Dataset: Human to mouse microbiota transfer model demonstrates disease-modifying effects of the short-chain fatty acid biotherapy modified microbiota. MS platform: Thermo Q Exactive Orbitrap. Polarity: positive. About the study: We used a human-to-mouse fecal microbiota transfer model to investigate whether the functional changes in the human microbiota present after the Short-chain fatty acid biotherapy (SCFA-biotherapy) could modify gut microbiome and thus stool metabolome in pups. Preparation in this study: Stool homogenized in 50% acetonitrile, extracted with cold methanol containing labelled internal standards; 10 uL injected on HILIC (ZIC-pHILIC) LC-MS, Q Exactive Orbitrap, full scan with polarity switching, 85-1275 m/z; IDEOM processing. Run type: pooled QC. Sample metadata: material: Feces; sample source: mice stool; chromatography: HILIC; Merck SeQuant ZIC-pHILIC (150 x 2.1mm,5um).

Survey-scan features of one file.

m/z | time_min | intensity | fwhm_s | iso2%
228.051 | 10.59 | 9.6e6 | 16 | -
210.088 | 10.59 | 7.7e6 | 26 | -
194.085 | 10.61 | 7.5e6 | 13 | -
141.066 | 10.64 | 1.8e8 | 14 | -
123.055 | 10.64 | 3.3e7 | 13 | -
227.073 | 10.64 | 6.7e6 | 32 | -
234.099 | 10.65 | 1.5e7 | 29 | -
189.087 | 10.67 | 6.8e6 | 31 | -
297.145 | 10.68 | 1.4e7 | 16 | -
343.162 | 10.70 | 1.6e7 | 17 | -
261.096 | 10.71 | 6.0e6 | 56 | -
232.119 | 10.74 | 8.3e6 | 44 | -
144.066 | 10.74 | 8.1e6 | 18 | -
182.082 | 10.76 | 6.7e7 | 12 | -
159.077 | 10.76 | 1.1e7 | 25 | -
162.076 | 10.76 | 8.2e6 | 18 | -
190.050 | 10.79 | 3.1e7 | 15 | -
162.055 | 10.80 | 1.2e8 | 15 | -
230.043 | 10.82 | 4.4e7 | 15 | -
290.124 | 10.82 | 9.1e6 | 33 | -
360.165 | 10.82 | 7.1e6 | 25 | -
208.061 | 10.83 | 6.4e8 | 15 | 1
274.140 | 10.83 | 2.7e7 | 22 | -
137.046 | 10.85 | 8.8e7 | 15 | -
130.087 | 10.85 | 5.0e7 | 15 | -
216.087 | 10.85 | 1.3e7 | 31 | -
437.096 | 10.85 | 8.0e6 | 11 | -
269.089 | 10.86 | 6.7e7 | 15 | 2
163.059 | 10.86 | 1.2e7 | 16 | -
339.155 | 10.86 | 1.1e7 | 25 | -
291.071 | 10.86 | 9.8e6 | 15 | -
453.235 | 10.86 | 9.5e6 | 13 | -
152.057 | 10.91 | 2.9e7 | 16 | -
307.141 | 10.92 | 3.6e7 | 16 | -
268.105 | 10.92 | 2.5e7 | 16 | -
218.103 | 10.92 | 1.3e7 | 46 | -
182.093 | 10.92 | 1.2e7 | 15 | -
217.119 | 10.95 | 6.2e6 | 23 | -
198.077 | 10.97 | 1.5e7 | 56 | -
301.152 | 10.98 | 2.5e7 | 34 | -
